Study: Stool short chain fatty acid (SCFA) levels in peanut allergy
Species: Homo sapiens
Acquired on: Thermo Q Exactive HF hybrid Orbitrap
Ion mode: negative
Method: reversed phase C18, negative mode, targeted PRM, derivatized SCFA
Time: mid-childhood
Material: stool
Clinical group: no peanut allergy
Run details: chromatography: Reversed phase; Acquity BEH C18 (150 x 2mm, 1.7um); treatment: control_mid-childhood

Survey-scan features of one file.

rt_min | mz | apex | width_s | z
4.60 | 226.9113 | 6.4e3 | 6 | -
4.60 | 310.1163 | 1.8e4 | 4 | -
4.60 | 287.9132 | 8.6e3 | 36 | -
4.60 | 199.0022 | 8.2e3 | 60 | -
4.60 | 377.8677 | 6.6e3 | 7 | -
4.60 | 213.8875 | 6.0e3 | 2 | -
4.61 | 373.1162 | 1.9e4 | 3 | -
4.61 | 159.8862 | 8.2e3 | 32 | -
4.61 | 434.8746 | 5.8e3 | 4 | -
4.61 | 222.8859 | 5.7e3 | 7 | -
4.61 | 174.9142 | 2.4e4 | 12 | -
4.61 | 199.8992 | 2.0e4 | 3 | -
4.61 | 389.8925 | 8.5e3 | 36 | -
4.61 | 155.0707 | 7.4e3 | 15 | -
4.61 | 278.8537 | 7.3e3 | 5 | -
4.61 | 460.8578 | 7.2e3 | 4 | -
4.61 | 401.8833 | 5.2e3 | 1 | -
4.61 | 169.0113 | 5.1e3 | 2 | -
4.62 | 438.2303 | 1.3e4 | 3 | -
4.62 | 168.9056 | 1.1e4 | 5 | -
4.62 | 226.9007 | 7.9e3 | 10 | -
4.62 | 222.9063 | 6.6e3 | 15 | -
4.62 | 278.9715 | 6.4e3 | 8 | -
4.62 | 219.8454 | 5.3e3 | 4 | -
4.62 | 235.8614 | 2.2e4 | 13 | -
4.62 | 192.9324 | 8.1e3 | 10 | -
4.62 | 164.0347 | 7.1e3 | 7 | -
4.62 | 287.9192 | 6.5e3 | 4 | -
4.62 | 197.8896 | 5.4e3 | 2 | -
4.62 | 347.9429 | 5.2e3 | 2 | -
4.63 | 276.9226 | 1.1e4 | 19 | -
4.63 | 166.0130 | 7.2e3 | 5 | -
4.63 | 281.8554 | 7.1e3 | 9 | -
4.63 | 453.8221 | 6.2e3 | 2 | -
4.63 | 208.0727 | 6.4e3 | 2 | -
4.63 | 181.9467 | 5.2e3 | 2 | -
4.64 | 207.9759 | 6.6e3 | 11 | -
4.64 | 300.9198 | 8.1e3 | 6 | -
4.64 | 352.9201 | 7.2e3 | 2 | -
4.64 | 391.8889 | 5.2e3 | 3 | -
4.65 | 236.9124 | 6.9e3 | 4 | -
4.65 | 210.9301 | 6.1e3 | 2 | -
4.65 | 250.9160 | 5.5e3 | 5 | -
4.65 | 199.8993 | 2.1e4 | 2 | -
4.65 | 318.8755 | 7.3e3 | 14 | -
4.65 | 357.8581 | 6.7e3 | 4 | -
4.65 | 182.9456 | 6.5e3 | 9 | -
4.65 | 195.9248 | 6.3e3 | 3 | -
4.65 | 189.0166 | 5.9e3 | 8 | -
4.65 | 314.9246 | 1.3e4 | 33 | -
4.65 | 166.0139 | 9.3e3 | 6 | -
4.65 | 259.9196 | 8.7e3 | 13 | -
4.65 | 164.8949 | 8.4e3 | 12 | -
4.65 | 297.8277 | 6.3e3 | 4 | -
4.66 | 327.9746 | 2.0e4 | 69 | -
4.66 | 303.9326 | 6.6e3 | 4 | -
4.67 | 353.8573 | 1.0e4 | 2 | -
4.67 | 363.8894 | 8.1e3 | 6 | -
4.67 | 342.0949 | 7.3e3 | 3 | -
4.67 | 195.9068 | 7.3e3 | 8 | -
4.67 | 384.8631 | 6.6e3 | 7 | -
4.67 | 434.8747 | 6.2e3 | 5 | -
4.67 | 235.9905 | 2.2e4 | 11 | -
4.67 | 254.9419 | 5.8e3 | 3 | -
4.68 | 246.9655 | 1.8e4 | 98 | -
4.68 | 181.0158 | 1.3e4 | 11 | -
4.68 | 155.8735 | 7.3e3 | 2 | -
4.68 | 198.9223 | 6.4e3 | 10 | -
4.68 | 232.9983 | 1.0e4 | 62 | -
4.68 | 240.9249 | 5.8e3 | 3 | -
4.68 | 209.0665 | 5.6e3 | 2 | -
4.68 | 199.0973 | 5.6e3 | 5 | -
4.68 | 190.9749 | 5.3e3 | 3 | -
4.68 | 174.9966 | 2.5e4 | 11 | -
4.68 | 207.9842 | 1.1e4 | 11 | -
4.68 | 243.0107 | 7.3e3 | 11 | -
4.68 | 185.0428 | 7.0e3 | 9 | -
4.68 | 252.8844 | 6.9e3 | 2 | -
4.68 | 187.9341 | 6.6e3 | 6 | -
4.68 | 256.9375 | 6.5e3 | 2 | -
4.68 | 351.9175 | 5.2e3 | 2 | -
4.69 | 218.9634 | 8.0e3 | 23 | -
4.69 | 180.8124 | 7.9e3 | 8 | -
4.69 | 250.8845 | 7.4e3 | 26 | -
4.69 | 192.9708 | 7.4e3 | 9 | -
4.69 | 261.9201 | 7.1e3 | 6 | -
4.69 | 310.8583 | 5.7e3 | 6 | -
4.69 | 195.9274 | 5.7e3 | 3 | -
4.69 | 199.8993 | 2.2e4 | 3 | -
4.69 | 216.9666 | 1.5e4 | 64 | -
4.70 | 363.8702 | 1.2e4 | 36 | -
4.70 | 277.9371 | 8.3e3 | 14 | -
4.70 | 228.9637 | 7.6e3 | 10 | -
4.70 | 157.8623 | 6.9e3 | 3 | -
4.70 | 271.9249 | 6.9e3 | 1 | -
4.70 | 341.9063 | 6.6e3 | 3 | -
4.70 | 198.8851 | 6.0e3 | 4 | -
4.70 | 290.9717 | 5.3e3 | 2 | -
4.70 | 300.9197 | 7.9e3 | 2 | -
4.70 | 323.9388 | 7.8e3 | 30 | -
4.70 | 237.9078 | 7.1e3 | 8 | -
4.70 | 162.9819 | 6.6e3 | 7 | -
4.70 | 401.8832 | 6.3e3 | 4 | -
4.70 | 288.9014 | 5.5e3 | 6 | -
4.71 | 181.1540 | 1.2e4 | 2 | -
4.71 | 222.0885 | 7.0e3 | 10 | -
4.71 | 254.0785 | 5.9e3 | 3 | -
4.71 | 254.0978 | 2.0e4 | 3 | -
4.71 | 248.9098 | 7.6e3 | 14 | -
4.71 | 394.8425 | 7.2e3 | 5 | -
4.71 | 274.9607 | 7.1e3 | 3 | -
4.71 | 201.8949 | 6.9e3 | 8 | -
4.71 | 185.1179 | 6.2e3 | 6 | -
4.71 | 222.8859 | 5.3e3 | 1 | -
4.72 | 264.8727 | 9.1e3 | 14 | -
4.72 | 363.8766 | 6.7e3 | 6 | -
4.72 | 325.9070 | 6.7e3 | 12 | -
4.72 | 213.8875 | 6.6e3 | 4 | -
4.72 | 379.8402 | 6.2e3 | 8 | -
4.72 | 223.9181 | 5.6e3 | 4 | -
4.72 | 231.8714 | 5.3e3 | 4 | -
4.72 | 199.8993 | 1.9e4 | 4 | -
4.72 | 314.0749 | 9.4e3 | 3 | -
4.72 | 456.8797 | 6.2e3 | 9 | -
4.72 | 179.9808 | 5.2e3 | 4 | -
4.73 | 289.8907 | 6.8e3 | 12 | -
4.73 | 181.9467 | 6.3e3 | 5 | -
4.73 | 158.8924 | 6.2e3 | 9 | -
4.73 | 273.0483 | 8.9e3 | 3 | -
4.73 | 254.9419 | 7.0e3 | 3 | -
4.73 | 481.8775 | 5.5e3 | 13 | -
4.74 | 278.0399 | 9.7e3 | 4 | -
4.74 | 360.0516 | 7.8e3 | 3 | -
4.74 | 353.8575 | 7.4e3 | 8 | -
4.74 | 464.8796 | 7.0e3 | 19 | -
4.74 | 203.0560 | 6.9e3 | 2 | -
4.74 | 306.8594 | 6.4e3 | 2 | -
4.74 | 174.9980 | 1.5e4 | 2 | -
4.74 | 365.8900 | 1.2e4 | 2 | -
4.74 | 204.9368 | 7.2e3 | 34 | -
4.74 | 384.8758 | 5.9e3 | 4 | -
4.74 | 242.8876 | 5.8e3 | 1 | -
4.75 | 370.8874 | 1.6e4 | 51 | -
4.75 | 168.9057 | 1.0e4 | 4 | -
4.75 | 166.9428 | 7.9e3 | 26 | -
4.75 | 334.8812 | 7.6e3 | 16 | -
4.75 | 230.9001 | 6.7e3 | 3 | -
4.75 | 303.9326 | 6.3e3 | 3 | -
4.75 | 366.9314 | 5.9e3 | 6 | -
4.75 | 475.8608 | 5.6e3 | 5 | -
4.75 | 355.8560 | 1.1e4 | 9 | -
4.75 | 192.9708 | 7.0e3 | 25 | -
4.75 | 336.8913 | 6.7e3 | 5 | -
4.75 | 198.8852 | 6.1e3 | 4 | -
4.75 | 318.9528 | 5.7e3 | 4 | -
4.76 | 327.9218 | 2.6e4 | 92 | -
4.76 | 229.9879 | 2.5e4 | 4 | -
4.76 | 224.9135 | 1.5e4 | 56 | -
4.76 | 300.9197 | 7.4e3 | 6 | -
4.76 | 155.8735 | 6.8e3 | 5 | -
4.76 | 186.9336 | 5.8e3 | 3 | -
4.76 | 341.9063 | 5.4e3 | 3 | -
4.76 | 226.9114 | 6.8e3 | 10 | -
4.76 | 332.9328 | 6.7e3 | 15 | -
4.76 | 377.8677 | 6.5e3 | 3 | -
4.76 | 401.8833 | 6.2e3 | 5 | -
4.76 | 211.9081 | 6.1e3 | 4 | -
4.76 | 308.9076 | 6.0e3 | 2 | -
4.76 | 281.8554 | 5.8e3 | 4 | -
4.77 | 483.8550 | 8.8e3 | 2 | -
4.77 | 244.9399 | 8.5e3 | 35 | -
4.77 | 246.8866 | 7.7e3 | 5 | -
4.77 | 236.9124 | 6.1e3 | 9 | -
4.77 | 274.9608 | 8.4e3 | 24 | -
4.77 | 226.9006 | 7.9e3 | 19 | -
4.78 | 199.0974 | 6.2e3 | 2 | -
4.78 | 277.9070 | 5.7e3 | 5 | -
4.78 | 264.9291 | 5.4e3 | 3 | -
4.79 | 423.8437 | 8.3e3 | 23 | -
4.79 | 363.8767 | 5.6e3 | 1 | -
4.79 | 254.9419 | 5.4e3 | 4 | -
4.79 | 182.9882 | 5.3e3 | 2 | -
4.79 | 383.8522 | 8.6e3 | 19 | -
4.79 | 261.9201 | 5.4e3 | 2 | -
4.79 | 460.8579 | 5.3e3 | 3 | -
4.80 | 393.8503 | 5.1e3 | 3 | -
4.80 | 287.0639 | 2.2e4 | 4 | -
4.80 | 237.9078 | 7.4e3 | 2 | -
4.80 | 338.0614 | 7.0e3 | 4 | -
4.80 | 240.9249 | 6.1e3 | 8 | -
4.80 | 240.9032 | 6.0e3 | 5 | -
4.80 | 230.9001 | 5.3e3 | 2 | -
4.81 | 166.0137 | 5.9e3 | 3 | -
4.81 | 292.0558 | 1.6e4 | 3 | -
4.81 | 260.0448 | 8.9e3 | 4 | -
4.81 | 310.8582 | 5.6e3 | 4 | -
4.81 | 161.8935 | 5.1e3 | 2 | -
4.82 | 363.8893 | 7.2e3 | 5 | -
4.82 | 243.0099 | 5.5e3 | 2 | -
4.82 | 305.8612 | 9.7e3 | 23 | -
4.82 | 173.1179 | 8.0e3 | 36 | -
4.82 | 171.9406 | 7.1e3 | 3 | -
4.82 | 419.8892 | 6.3e3 | 2 | -
4.82 | 209.9292 | 5.5e3 | 3 | -
4.83 | 254.9268 | 8.1e3 | 35 | -
4.83 | 324.9432 | 6.2e3 | 6 | -
4.83 | 213.8875 | 5.9e3 | 3 | -
4.83 | 349.8431 | 5.3e3 | 3 | -
4.83 | 309.0847 | 1.1e4 | 4 | -
4.83 | 156.9151 | 8.2e3 | 20 | -
4.83 | 290.9717 | 6.8e3 | 11 | -
4.83 | 181.9467 | 5.9e3 | 3 | -
4.83 | 339.8852 | 1.4e4 | 36 | -
4.84 | 168.9053 | 8.7e3 | 2 | -
4.84 | 283.9546 | 6.9e3 | 9 | -
4.84 | 210.9297 | 6.4e3 | 12 | -
4.84 | 201.8949 | 5.6e3 | 4 | -
4.84 | 199.8994 | 1.8e4 | 4 | -
4.84 | 210.8839 | 5.2e3 | 2 | -
4.85 | 154.9458 | 6.3e3 | 4 | -
4.85 | 215.9265 | 6.6e3 | 8 | -
4.86 | 174.9141 | 2.4e4 | 16 | -
4.86 | 222.8860 | 6.5e3 | 1 | -
4.86 | 162.9819 | 5.9e3 | 14 | -
4.86 | 250.9160 | 5.2e3 | 4 | -
4.86 | 192.8901 | 6.4e3 | 2 | -
4.86 | 244.8883 | 6.0e3 | 5 | -
4.86 | 453.8564 | 5.9e3 | 2 | -
4.86 | 195.9068 | 5.7e3 | 2 | -
4.86 | 333.8781 | 5.1e3 | 3 | -
4.87 | 235.8613 | 2.0e4 | 16 | -
4.87 | 227.9669 | 6.3e3 | 7 | -
4.87 | 199.8993 | 1.7e4 | 2 | -
4.87 | 489.8720 | 8.4e3 | 15 | -
4.87 | 271.9024 | 6.5e3 | 6 | -
4.87 | 249.9423 | 6.4e3 | 5 | -
4.87 | 256.9374 | 6.3e3 | 8 | -
4.87 | 296.0893 | 1.2e4 | 2 | -
4.87 | 411.8556 | 7.3e3 | 21 | -
4.87 | 366.9315 | 6.6e3 | 3 | -
4.87 | 213.8731 | 6.6e3 | 4 | -
4.87 | 155.0707 | 6.4e3 | 19 | -
4.87 | 297.8278 | 6.0e3 | 9 | -
4.87 | 394.8425 | 5.9e3 | 7 | -
4.87 | 208.0726 | 5.1e3 | 2 | -
4.88 | 180.8124 | 8.9e3 | 21 | -
4.88 | 353.8576 | 6.7e3 | 4 | -
4.88 | 242.8762 | 6.5e3 | 27 | -
4.88 | 391.8889 | 6.1e3 | 9 | -
4.88 | 315.1107 | 6.1e3 | 2 | -
4.88 | 164.9283 | 2.1e4 | 9 | -
4.88 | 168.9056 | 9.9e3 | 4 | -
4.88 | 188.9489 | 6.3e3 | 17 | -
4.88 | 198.9223 | 6.2e3 | 4 | -
4.88 | 226.8978 | 5.3e3 | 3 | -
4.89 | 339.9125 | 1.1e4 | 27 | -
4.89 | 282.8802 | 8.5e3 | 29 | -
4.89 | 164.8949 | 7.5e3 | 6 | -
4.89 | 332.9327 | 7.0e3 | 7 | -
4.89 | 383.8523 | 6.8e3 | 3 | -
4.89 | 441.8936 | 5.8e3 | 2 | -
4.89 | 187.9341 | 7.6e3 | 44 | -
4.89 | 181.9265 | 6.6e3 | 6 | -
4.89 | 158.8924 | 5.9e3 | 7 | -
4.90 | 352.9200 | 6.6e3 | 4 | -
4.90 | 182.9882 | 5.3e3 | 3 | -
4.90 | 166.0136 | 7.4e3 | 2 | -
4.91 | 199.8992 | 1.5e4 | 3 | -
4.91 | 281.8554 | 6.9e3 | 5 | -
4.91 | 308.9076 | 5.8e3 | 6 | -
4.91 | 174.9157 | 1.8e4 | 4 | -
4.91 | 235.8637 | 1.3e4 | 4 | -
4.91 | 180.9307 | 8.6e3 | 4 | -
4.91 | 207.8792 | 7.0e3 | 3 | -
4.91 | 174.9335 | 6.7e3 | 6 | -
4.91 | 171.9405 | 6.6e3 | 16 | -
4.91 | 475.8607 | 5.5e3 | 3 | -
4.91 | 213.8876 | 5.2e3 | 3 | -
4.92 | 168.0021 | 1.5e4 | 15 | -
4.92 | 166.0137 | 8.1e3 | 3 | -
4.92 | 163.0395 | 7.9e3 | 64 | -
4.92 | 249.9424 | 5.4e3 | 8 | -
4.93 | 225.0621 | 5.6e3 | 3 | -
4.93 | 181.0161 | 1.2e4 | 8 | -
4.93 | 207.9844 | 9.5e3 | 22 | -
4.93 | 182.9455 | 9.5e3 | 14 | -
4.93 | 168.9056 | 9.0e3 | 2 | -
4.93 | 259.9197 | 8.5e3 | 26 | -
4.93 | 220.9129 | 6.1e3 | 6 | -
4.93 | 228.9637 | 5.9e3 | 8 | -
4.93 | 325.9072 | 5.9e3 | 2 | -
4.93 | 226.8712 | 5.4e3 | 2 | -
4.93 | 230.9000 | 5.3e3 | 3 | -
4.94 | 174.9969 | 2.5e4 | 7 | -
4.94 | 235.9909 | 1.9e4 | 7 | -
4.94 | 267.8873 | 9.9e3 | 22 | -
4.94 | 295.1053 | 6.8e3 | 3 | -
4.94 | 324.9432 | 6.0e3 | 8 | -
4.94 | 236.9124 | 5.8e3 | 9 | -
4.94 | 385.9397 | 5.3e3 | 5 | -
4.94 | 161.8935 | 7.9e3 | 2 | -
4.94 | 186.9336 | 6.5e3 | 15 | -
4.94 | 292.8707 | 6.5e3 | 2 | -
4.94 | 318.8756 | 6.0e3 | 2 | -
4.95 | 265.9281 | 6.9e3 | 8 | -
4.95 | 353.8575 | 6.7e3 | 3 | -
4.95 | 214.9486 | 5.3e3 | 5 | -
4.95 | 483.8551 | 6.5e3 | 9 | -
4.95 | 301.8785 | 5.4e3 | 7 | -
4.96 | 211.9080 | 6.7e3 | 4 | -
4.96 | 186.1132 | 8.4e3 | 3 | -
4.96 | 168.9054 | 8.0e3 | 2 | -
4.96 | 366.9315 | 5.8e3 | 2 | -
4.97 | 203.0560 | 7.6e3 | 4 | -
4.97 | 198.9225 | 5.7e3 | 2 | -
4.97 | 200.9403 | 5.2e3 | 2 | -
4.97 | 288.9152 | 5.2e3 | 2 | -
4.98 | 166.0138 | 7.5e3 | 4 | -
4.98 | 324.9087 | 6.3e3 | 9 | -
4.98 | 201.8949 | 6.2e3 | 4 | -
4.98 | 383.8523 | 6.0e3 | 10 | -
4.98 | 391.8888 | 5.3e3 | 3 | -
4.98 | 168.9053 | 1.1e4 | 2 | -
4.98 | 271.9249 | 7.7e3 | 14 | -
4.98 | 445.8325 | 7.6e3 | 7 | -
4.98 | 423.8436 | 7.3e3 | 4 | -
4.98 | 210.9293 | 7.1e3 | 3 | -
4.98 | 345.8649 | 6.2e3 | 2 | -
4.99 | 421.8432 | 8.4e3 | 12 | -
4.99 | 289.8908 | 6.8e3 | 17 | -
4.99 | 271.9024 | 6.6e3 | 12 | -
4.99 | 207.9759 | 6.3e3 | 17 | -
4.99 | 199.8994 | 1.7e4 | 5 | -
4.99 | 318.9528 | 6.3e3 | 5 | -
4.99 | 365.8899 | 1.1e4 | 3 | -
4.99 | 283.9546 | 6.0e3 | 7 | -
4.99 | 323.9099 | 5.8e3 | 8 | -
5.00 | 288.9016 | 6.4e3 | 10 | -
5.00 | 384.8631 | 6.3e3 | 16 | -
5.00 | 177.9518 | 6.1e3 | 4 | -
5.00 | 266.9103 | 5.6e3 | 6 | -
5.00 | 325.9071 | 5.5e3 | 7 | -
5.00 | 227.9668 | 6.3e3 | 2 | -
5.00 | 164.9987 | 5.2e3 | 2 | -
5.01 | 192.9324 | 9.3e3 | 20 | -
5.01 | 289.0948 | 5.6e3 | 2 | -
5.01 | 341.9062 | 6.0e3 | 6 | -
5.01 | 376.9047 | 5.7e3 | 3 | -
5.01 | 189.0166 | 5.2e3 | 10 | -
5.02 | 237.9078 | 6.9e3 | 14 | -
5.02 | 240.9030 | 5.3e3 | 9 | -
5.02 | 213.8875 | 5.2e3 | 2 | -
5.02 | 199.8992 | 1.6e4 | 2 | -
5.02 | 180.8129 | 9.9e3 | 17 | -
5.02 | 363.8894 | 6.8e3 | 10 | -
5.02 | 318.8755 | 5.6e3 | 2 | -
5.02 | 158.8924 | 5.3e3 | 6 | -
5.02 | 385.9398 | 6.6e3 | 3 | -
5.02 | 168.9052 | 6.6e3 | 3 | -
5.02 | 356.9416 | 6.0e3 | 19 | -
5.03 | 438.8747 | 8.2e3 | 4 | -
5.03 | 337.8947 | 7.0e3 | 3 | -
5.03 | 181.9265 | 6.5e3 | 14 | -
5.03 | 422.9458 | 5.9e3 | 2 | -
5.03 | 481.8776 | 6.4e3 | 7 | -
5.03 | 401.8834 | 5.6e3 | 5 | -
5.04 | 235.9906 | 1.9e4 | 6 | -
5.04 | 229.1447 | 1.5e4 | 3 | -
5.04 | 181.0158 | 1.2e4 | 5 | -
5.04 | 166.0139 | 8.4e3 | 3 | -
5.04 | 384.8758 | 7.8e3 | 21 | -
5.04 | 264.9098 | 6.8e3 | 6 | -
5.04 | 483.8553 | 6.7e3 | 4 | -
5.04 | 271.9249 | 6.6e3 | 2 | -
5.04 | 390.8928 | 5.5e3 | 2 | -
5.04 | 179.9807 | 5.4e3 | 5 | -
5.04 | 166.9262 | 3.0e4 | 21 | -
5.04 | 174.9967 | 2.4e4 | 6 | -
5.04 | 199.8992 | 1.4e4 | 3 | -
5.04 | 249.9052 | 7.7e3 | 8 | -
5.04 | 168.9054 | 7.5e3 | 3 | -
5.04 | 300.9197 | 7.4e3 | 8 | -
5.04 | 243.0111 | 7.3e3 | 13 | -
5.04 | 324.9088 | 5.4e3 | 6 | -
5.04 | 246.8865 | 5.3e3 | 3 | -
5.05 | 165.0187 | 1.5e4 | 56 | -
5.05 | 255.9222 | 7.3e3 | 27 | -
5.05 | 181.9467 | 6.3e3 | 4 | -
5.05 | 332.9327 | 6.2e3 | 5 | -
5.05 | 222.0885 | 5.8e3 | 10 | -
5.05 | 272.9447 | 5.5e3 | 4 | -
5.05 | 445.8324 | 5.1e3 | 6 | -
5.05 | 303.9326 | 7.2e3 | 10 | -
5.05 | 290.9717 | 6.4e3 | 11 | -
5.06 | 360.1057 | 1.4e4 | 5 | -
5.06 | 222.9062 | 7.1e3 | 28 | -
5.06 | 281.8553 | 6.8e3 | 7 | -
5.06 | 324.9431 | 5.6e3 | 9 | -
5.06 | 297.8278 | 5.3e3 | 8 | -
5.06 | 207.0510 | 6.4e3 | 10 | -
